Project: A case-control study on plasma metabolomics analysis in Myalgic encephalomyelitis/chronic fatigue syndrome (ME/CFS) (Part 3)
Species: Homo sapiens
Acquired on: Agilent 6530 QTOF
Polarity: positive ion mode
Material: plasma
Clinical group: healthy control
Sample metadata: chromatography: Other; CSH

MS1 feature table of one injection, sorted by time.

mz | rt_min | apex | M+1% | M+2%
200.075 | 7.68 | 3.2e3 | - | -
670.609 | 7.68 | 3.1e3 | - | -
254.822 | 7.68 | 2.5e3 | - | -
644.592 | 7.68 | 2.4e3 | - | -
151.097 | 7.68 | 2.3e3 | - | -
666.649 | 7.69 | 5.4e3 | 61 | -
834.678 | 7.69 | 4.5e3 | - | -
302.143 | 7.69 | 3.6e3 | - | -
206.094 | 7.69 | 3.6e3 | - | -
723.730 | 7.69 | 3.3e3 | 71 | -
254.240 | 7.69 | 3.3e3 | - | -
724.736 | 7.69 | 2.5e3 | - | -
604.601 | 7.70 | 8.8e3 | 53 | -
813.700 | 7.70 | 6.7e3 | - | -
300.146 | 7.70 | 5.8e3 | - | -
684.639 | 7.70 | 2.4e3 | - | -
199.171 | 7.70 | 3.2e3 | - | -
624.623 | 7.71 | 5.9e3 | 36 | -
352.107 | 7.71 | 3.4e3 | - | -
606.616 | 7.71 | 2.7e3 | - | -
242.224 | 7.72 | 5.4e3 | - | -
369.347 | 7.72 | 4.4e3 | - | -
219.204 | 7.72 | 2.8e3 | - | -
809.484 | 7.72 | 2.8e3 | 69 | -
390.282 | 7.72 | 2.4e3 | - | -
166.101 | 7.74 | 2.6e3 | - | -
369.352 | 7.75 | 3.9e3 | - | -
656.585 | 7.75 | 2.7e3 | - | -
778.624 | 7.75 | 2.3e3 | - | -
206.090 | 7.75 | 4.5e3 | - | -
140.903 | 7.75 | 2.9e3 | - | -
252.223 | 7.75 | 2.8e3 | - | -
413.262 | 7.76 | 3.3e3 | - | -
281.166 | 7.76 | 2.6e3 | - | -
692.665 | 7.76 | 2.5e3 | - | -
806.624 | 7.76 | 2.5e3 | - | -
230.139 | 7.77 | 4.5e3 | - | -
150.027 | 7.78 | 2.3e3 | - | -
381.286 | 7.79 | 2.7e3 | - | -
198.862 | 7.79 | 2.7e3 | - | -
134.099 | 7.79 | 2.4e3 | - | -
256.820 | 7.80 | 3.3e3 | - | -
196.865 | 7.80 | 2.5e3 | - | -
138.126 | 7.80 | 5.2e3 | - | -
538.453 | 7.80 | 4.6e3 | 47 | -
153.137 | 7.80 | 3.9e3 | - | -
426.200 | 7.83 | 6.9e3 | - | -
352.109 | 7.83 | 3.9e3 | - | -
166.104 | 7.84 | 2.5e3 | - | -
269.248 | 7.86 | 2.6e3 | - | -
352.248 | 7.87 | 3.8e3 | - | -
562.946 | 7.87 | 3.7e3 | - | -
650.643 | 7.87 | 3.0e3 | - | -
242.118 | 7.88 | 3.3e3 | - | -
228.105 | 7.89 | 4.1e3 | - | -
254.243 | 7.89 | 3.0e3 | - | -
662.640 | 7.89 | 2.6e3 | - | -
752.564 | 7.89 | 2.8e3 | - | -
592.945 | 7.89 | 2.4e3 | - | -
314.776 | 7.89 | 2.4e3 | - | -
664.461 | 7.89 | 2.4e3 | - | -
536.436 | 7.90 | 7.3e3 | - | -
393.288 | 7.90 | 2.4e3 | - | -
624.628 | 7.93 | 6.0e3 | 54 | -
165.112 | 7.93 | 3.8e3 | - | -
352.105 | 7.93 | 3.1e3 | - | -
592.953 | 7.93 | 2.4e3 | 50 | -
537.440 | 7.94 | 3.4e3 | - | -
352.251 | 7.94 | 3.2e3 | - | -
538.447 | 7.94 | 3.2e3 | - | -
153.138 | 7.94 | 3.7e3 | - | -
242.121 | 7.94 | 3.5e3 | - | -
668.658 | 7.94 | 3.0e3 | 61 | -
272.259 | 7.94 | 2.9e3 | - | -
748.038 | 7.95 | 3.0e3 | - | -
906.259 | 7.96 | 5.8e3 | 81 | 85
178.120 | 7.97 | 2.6e3 | - | -
413.266 | 7.98 | 3.4e3 | - | -
254.822 | 7.98 | 2.6e3 | - | -
723.732 | 7.99 | 4.2e3 | - | -
668.650 | 7.99 | 3.2e3 | 57 | -
658.609 | 7.99 | 2.4e3 | 55 | -
606.967 | 7.99 | 2.3e3 | - | -
559.949 | 7.99 | 4.0e3 | - | -
638.636 | 7.99 | 3.5e3 | - | -
165.113 | 7.99 | 2.9e3 | - | -
256.821 | 8.00 | 2.5e3 | - | -
680.667 | 8.01 | 3.8e3 | - | -
618.617 | 8.02 | 8.0e3 | 48 | 23
254.243 | 8.02 | 3.3e3 | - | -
258.100 | 8.03 | 4.2e3 | - | -
737.748 | 8.03 | 4.0e3 | - | -
533.912 | 8.03 | 3.0e3 | - | -
254.238 | 8.04 | 3.4e3 | - | -
369.352 | 8.04 | 2.4e3 | - | -
390.284 | 8.04 | 2.8e3 | - | -
454.230 | 8.06 | 2.7e3 | - | -
551.927 | 8.07 | 4.0e3 | - | -
352.246 | 8.07 | 3.6e3 | - | -
159.027 | 8.08 | 3.0e3 | - | -
450.353 | 8.08 | 2.5e3 | - | -
548.926 | 8.09 | 3.0e3 | - | -
151.099 | 8.09 | 2.6e3 | - | -
300.148 | 8.09 | 5.8e3 | - | -
413.267 | 8.09 | 4.8e3 | 38 | -
252.226 | 8.09 | 3.5e3 | - | -
140.901 | 8.09 | 3.0e3 | - | -
214.089 | 8.09 | 2.8e3 | - | -
140.129 | 8.09 | 2.5e3 | - | -
250.986 | 8.12 | 3.4e3 | - | -
209.235 | 8.12 | 2.5e3 | - | -
242.224 | 8.13 | 5.6e3 | - | -
206.090 | 8.13 | 3.7e3 | - | -
352.250 | 8.14 | 3.6e3 | - | -
200.075 | 8.15 | 2.8e3 | - | -
166.103 | 8.15 | 2.6e3 | - | -
664.458 | 8.16 | 2.3e3 | - | -
242.119 | 8.17 | 2.8e3 | - | -
283.263 | 8.17 | 2.8e3 | - | -
726.688 | 8.18 | 3.0e3 | 63 | -
450.356 | 8.18 | 2.7e3 | - | -
151.095 | 8.18 | 2.3e3 | - | -
712.673 | 8.19 | 3.4e3 | - | -
643.606 | 8.19 | 2.9e3 | - | -
300.287 | 8.19 | 5.9e3 | - | -
642.601 | 8.19 | 4.3e3 | - | -
607.567 | 8.19 | 2.7e3 | - | -
228.105 | 8.21 | 5.1e3 | - | -
153.135 | 8.21 | 4.0e3 | - | -
381.291 | 8.22 | 2.4e3 | - | -
924.015 | 8.23 | 3.0e3 | - | -
254.825 | 8.23 | 2.6e3 | - | -
206.090 | 8.24 | 3.8e3 | - | -
238.212 | 8.24 | 3.3e3 | - | -
300.148 | 8.26 | 5.8e3 | - | -
303.307 | 8.26 | 4.7e3 | - | -
138.906 | 8.27 | 3.8e3 | - | -
242.222 | 8.28 | 4.9e3 | - | -
370.355 | 8.28 | 2.5e3 | - | -
167.151 | 8.28 | 2.4e3 | - | -
369.350 | 8.28 | 4.9e3 | - | -
302.144 | 8.28 | 3.3e3 | - | -
752.753 | 8.29 | 4.5e3 | - | -
242.121 | 8.29 | 3.7e3 | - | -
230.137 | 8.29 | 3.4e3 | - | -
352.245 | 8.29 | 3.2e3 | - | -
165.112 | 8.29 | 2.9e3 | - | -
414.276 | 8.29 | 2.8e3 | - | -
140.902 | 8.29 | 2.5e3 | - | -
520.886 | 8.30 | 3.2e3 | - | -
199.173 | 8.30 | 3.1e3 | - | -
673.626 | 8.30 | 3.1e3 | - | -
200.076 | 8.31 | 2.9e3 | - | -
250.987 | 8.32 | 3.9e3 | - | -
238.209 | 8.32 | 2.6e3 | - | -
200.073 | 8.32 | 2.6e3 | - | -
267.254 | 8.33 | 6.9e3 | - | -
242.227 | 8.33 | 4.7e3 | - | -
533.909 | 8.33 | 3.2e3 | - | -
633.636 | 8.33 | 1.1e4 | 53 | 20
694.680 | 8.33 | 1.1e4 | 57 | -
672.625 | 8.33 | 6.2e3 | - | -
450.360 | 8.33 | 2.9e3 | - | -
751.761 | 8.34 | 1.0e4 | 50 | 25
199.174 | 8.34 | 3.4e3 | - | -
178.123 | 8.34 | 2.9e3 | - | -
381.285 | 8.34 | 2.5e3 | - | -
323.196 | 8.34 | 2.5e3 | - | -
663.454 | 8.35 | 4.3e3 | 40 | -
258.100 | 8.35 | 3.8e3 | - | -
159.029 | 8.35 | 3.2e3 | - | -
228.108 | 8.36 | 4.2e3 | - | -
413.265 | 8.36 | 4.2e3 | - | -
275.275 | 8.36 | 3.8e3 | - | -
239.148 | 8.36 | 3.3e3 | - | -
440.216 | 8.37 | 6.7e3 | - | -
205.190 | 8.37 | 4.6e3 | - | -
411.181 | 8.37 | 2.5e3 | - | -
535.428 | 8.38 | 4.0e3 | - | -
533.900 | 8.38 | 2.3e3 | - | -
156.114 | 8.39 | 8.8e3 | - | -
238.212 | 8.40 | 3.4e3 | - | -
695.145 | 8.42 | 5.0e3 | - | -
352.248 | 8.42 | 3.4e3 | - | -
196.864 | 8.42 | 3.2e3 | - | -
390.285 | 8.42 | 3.0e3 | - | -
153.137 | 8.43 | 4.8e3 | - | -
980.275 | 8.43 | 4.7e3 | - | -
533.908 | 8.43 | 2.4e3 | - | -
981.278 | 8.44 | 5.4e3 | 81 | 47
236.166 | 8.44 | 4.6e3 | - | -
242.224 | 8.44 | 4.1e3 | - | -
258.105 | 8.46 | 2.5e3 | - | -
230.139 | 8.47 | 3.8e3 | - | -
283.262 | 8.48 | 3.0e3 | - | -
542.484 | 8.49 | 6.8e3 | 44 | -
653.661 | 8.51 | 3.9e3 | - | -
550.627 | 8.51 | 3.4e3 | - | -
151.097 | 8.51 | 2.5e3 | - | -
560.946 | 8.51 | 2.4e3 | - | -
664.657 | 8.52 | 6.9e3 | 55 | 19
300.287 | 8.52 | 4.8e3 | - | -
646.646 | 8.52 | 2.5e3 | - | -
242.227 | 8.53 | 4.9e3 | - | -
752.563 | 8.53 | 2.7e3 | - | -
256.820 | 8.53 | 3.5e3 | - | -
265.147 | 8.53 | 2.9e3 | - | -
464.378 | 8.54 | 3.6e3 | - | -
140.904 | 8.54 | 2.7e3 | - | -
464.372 | 8.55 | 4.1e3 | - | -
381.282 | 8.55 | 3.2e3 | - | -
652.658 | 8.56 | 7.1e3 | - | -
242.120 | 8.56 | 4.2e3 | - | -
205.187 | 8.56 | 3.2e3 | - | -
302.149 | 8.56 | 2.9e3 | - | -
436.329 | 8.56 | 2.8e3 | - | -
450.357 | 8.56 | 2.3e3 | - | -
214.090 | 8.56 | 2.3e3 | - | -
187.060 | 8.57 | 9.4e3 | - | -
195.120 | 8.57 | 3.0e3 | - | -
592.953 | 8.57 | 2.6e3 | - | -
606.973 | 8.57 | 2.6e3 | - | -
258.096 | 8.57 | 2.4e3 | - | -
166.099 | 8.58 | 2.4e3 | - | -
200.076 | 8.58 | 2.9e3 | - | -
352.244 | 8.58 | 2.9e3 | - | -
762.653 | 8.59 | 2.6e3 | - | -
198.862 | 8.59 | 2.5e3 | - | -
924.025 | 8.61 | 2.5e3 | - | -
159.030 | 8.62 | 2.6e3 | - | -
788.673 | 8.62 | 2.4e3 | - | -
566.951 | 8.63 | 2.8e3 | - | -
165.113 | 8.63 | 2.6e3 | - | -
194.118 | 8.64 | 5.6e3 | - | -
242.223 | 8.64 | 4.8e3 | - | -
252.226 | 8.66 | 3.3e3 | - | -
550.624 | 8.68 | 2.5e3 | - | -
206.087 | 8.68 | 4.1e3 | - | -
238.210 | 8.68 | 3.4e3 | - | -
136.069 | 8.68 | 3.2e3 | - | -
493.407 | 8.69 | 5.6e3 | - | -
281.162 | 8.69 | 2.5e3 | - | -
254.822 | 8.70 | 2.6e3 | - | -
350.254 | 8.70 | 2.5e3 | - | -
258.098 | 8.71 | 3.0e3 | - | -
300.147 | 8.72 | 6.6e3 | - | -
749.624 | 8.72 | 2.7e3 | - | -
214.089 | 8.72 | 2.7e3 | - | -
381.282 | 8.72 | 2.7e3 | - | -
814.689 | 8.73 | 2.8e3 | 82 | -
236.167 | 8.74 | 6.1e3 | - | -
254.823 | 8.74 | 2.8e3 | - | -
250.985 | 8.74 | 2.7e3 | - | -
206.094 | 8.75 | 2.5e3 | - | -
199.173 | 8.76 | 4.0e3 | - | -
752.623 | 8.76 | 2.4e3 | - | -
238.210 | 8.77 | 3.5e3 | - | -
520.884 | 8.77 | 3.0e3 | - | -
533.903 | 8.77 | 2.5e3 | - | -
352.247 | 8.77 | 4.2e3 | - | -
768.665 | 8.77 | 2.3e3 | 56 | -
450.354 | 8.78 | 3.2e3 | - | -
196.864 | 8.78 | 3.1e3 | - | -
920.309 | 8.78 | 3.0e3 | 77 | -
151.097 | 8.78 | 2.6e3 | - | -
890.743 | 8.78 | 2.4e3 | - | -
242.227 | 8.79 | 5.2e3 | - | -
256.820 | 8.79 | 2.8e3 | - | -
242.121 | 8.80 | 3.5e3 | - | -
250.987 | 8.80 | 3.4e3 | - | -
934.753 | 8.80 | 2.3e3 | 67 | -
228.105 | 8.81 | 4.1e3 | - | -
188.055 | 8.82 | 6.7e3 | - | -
454.232 | 8.84 | 2.8e3 | - | -
338.092 | 8.85 | 6.8e3 | - | -
134.099 | 8.86 | 2.8e3 | - | -
166.104 | 8.87 | 2.5e3 | - | -
1055.293 | 8.87 | 3.4e3 | 88 | -
1054.293 | 8.88 | 2.7e3 | - | -
778.634 | 8.88 | 2.3e3 | - | -
136.064 | 8.89 | 3.9e3 | - | -
206.093 | 8.89 | 2.9e3 | - | -
917.752 | 8.89 | 2.7e3 | - | -
195.222 | 8.89 | 2.4e3 | - | -
966.754 | 8.90 | 2.3e3 | - | -
300.290 | 8.91 | 4.3e3 | - | -
841.710 | 8.91 | 2.7e3 | 44 | -
390.283 | 8.91 | 2.7e3 | - | -
247.164 | 8.91 | 2.4e3 | - | -
197.176 | 8.92 | 9.4e3 | - | -
532.908 | 8.92 | 4.1e3 | - | -
924.013 | 8.92 | 3.4e3 | - | -
283.259 | 8.92 | 2.6e3 | - | -
134.105 | 8.92 | 2.5e3 | - | -
508.860 | 8.92 | 2.3e3 | - | -
916.740 | 8.92 | 4.5e3 | - | -
194.119 | 8.93 | 4.0e3 | - | -
230.139 | 8.93 | 3.7e3 | - | -
165.112 | 8.94 | 3.0e3 | - | -
551.923 | 8.94 | 2.9e3 | - | -
917.741 | 8.95 | 3.0e3 | 49 | -
138.126 | 8.96 | 5.0e3 | - | -
254.242 | 8.96 | 3.3e3 | - | -
910.755 | 8.97 | 3.7e3 | 68 | -
480.395 | 8.97 | 3.1e3 | - | -
136.069 | 8.97 | 2.7e3 | - | -
840.705 | 8.97 | 3.8e3 | - | -
559.949 | 8.97 | 3.6e3 | - | -
752.689 | 8.97 | 2.4e3 | - | -
272.261 | 8.99 | 2.3e3 | - | -
738.651 | 9.00 | 2.7e3 | - | -
238.210 | 9.01 | 3.3e3 | - | -
963.813 | 9.01 | 2.4e3 | - | -
300.287 | 9.02 | 4.4e3 | - | -
390.284 | 9.02 | 3.2e3 | - | -
159.029 | 9.02 | 2.8e3 | - | -
450.359 | 9.02 | 2.3e3 | - | -
165.112 | 9.02 | 3.4e3 | - | -
834.741 | 9.02 | 2.7e3 | - | -
134.101 | 9.02 | 2.4e3 | - | -
545.930 | 9.02 | 2.3e3 | - | -
242.227 | 9.03 | 4.3e3 | - | -
765.663 | 9.03 | 3.5e3 | - | -
976.834 | 9.03 | 2.5e3 | - | -
250.990 | 9.03 | 2.4e3 | - | -
413.266 | 9.04 | 4.8e3 | - | -
435.317 | 9.04 | 3.6e3 | - | -
352.247 | 9.04 | 3.3e3 | - | -
236.167 | 9.05 | 5.7e3 | - | -
206.090 | 9.05 | 4.6e3 | - | -
258.099 | 9.05 | 3.8e3 | - | -
205.189 | 9.05 | 3.4e3 | - | -
778.649 | 9.05 | 2.4e3 | - | -
764.666 | 9.07 | 7.4e3 | - | -
138.126 | 9.07 | 4.4e3 | - | -
230.142 | 9.07 | 2.9e3 | - | -
592.957 | 9.07 | 2.6e3 | - | -
790.690 | 9.07 | 7.0e3 | 63 | -
275.276 | 9.07 | 3.6e3 | - | -
874.786 | 9.08 | 2.8e3 | - | -
219.206 | 9.08 | 2.5e3 | - | -
942.753 | 9.09 | 1.1e4 | - | -
944.758 | 9.09 | 4.0e3 | - | -
992.769 | 9.09 | 2.3e3 | - | -
195.122 | 9.10 | 5.2e3 | - | -
254.240 | 9.10 | 3.0e3 | - | -
860.760 | 9.10 | 2.7e3 | 67 | -
269.249 | 9.11 | 3.2e3 | - | -
943.755 | 9.12 | 9.4e3 | - | -
252.225 | 9.12 | 3.3e3 | - | -
890.776 | 9.12 | 2.3e3 | 89 | -
867.724 | 9.12 | 4.4e3 | - | -
159.027 | 9.12 | 2.3e3 | - | -
390.287 | 9.14 | 3.1e3 | - | -
453.228 | 9.15 | 1.1e4 | - | -
144.174 | 9.15 | 9.3e3 | - | -
866.721 | 9.15 | 7.1e3 | - | -
562.950 | 9.15 | 6.6e3 | - | -
242.225 | 9.15 | 5.8e3 | - | -
714.602 | 9.15 | 4.0e3 | - | -
254.243 | 9.15 | 3.1e3 | - | -
868.727 | 9.15 | 2.7e3 | - | -
752.566 | 9.15 | 2.4e3 | - | -
886.781 | 9.16 | 3.9e3 | 79 | -
900.800 | 9.16 | 3.9e3 | 58 | -
550.625 | 9.16 | 2.8e3 | - | -
411.183 | 9.16 | 2.5e3 | - | -
369.350 | 9.16 | 5.1e3 | - | -
548.928 | 9.16 | 3.0e3 | - | -
242.122 | 9.17 | 3.3e3 | - | -
198.180 | 9.18 | 2.4e3 | - | -
560.953 | 9.18 | 2.4e3 | - | -
200.073 | 9.19 | 3.4e3 | - | -
778.638 | 9.19 | 3.1e3 | - | -
936.794 | 9.19 | 2.7e3 | - | -
715.604 | 9.19 | 2.6e3 | - | -
798.698 | 9.19 | 2.5e3 | - | -
178.119 | 9.19 | 2.5e3 | - | -
250.985 | 9.20 | 2.4e3 | - | -
994.324 | 9.21 | 2.5e3 | 86 | 86
464.373 | 9.21 | 4.0e3 | - | -
238.211 | 9.22 | 3.7e3 | - | -
302.143 | 9.22 | 3.4e3 | - | -
258.099 | 9.23 | 3.4e3 | - | -
269.250 | 9.25 | 2.8e3 | - | -
368.270 | 9.25 | 2.3e3 | - | -
988.832 | 9.26 | 4.7e3 | - | -
303.307 | 9.26 | 4.4e3 | - | -
200.075 | 9.26 | 2.8e3 | - | -
860.737 | 9.26 | 2.7e3 | - | -
968.770 | 9.27 | 8.4e3 | 84 | -
1003.855 | 9.27 | 2.6e3 | - | -
281.164 | 9.27 | 2.3e3 | - | -
242.120 | 9.28 | 3.7e3 | - | -
153.135 | 9.28 | 3.4e3 | - | -
194.117 | 9.29 | 6.1e3 | - | -
926.814 | 9.29 | 5.0e3 | 76 | 40
866.733 | 9.29 | 3.0e3 | - | -
547.926 | 9.30 | 6.8e3 | - | -
913.801 | 9.30 | 4.6e3 | 37 | -
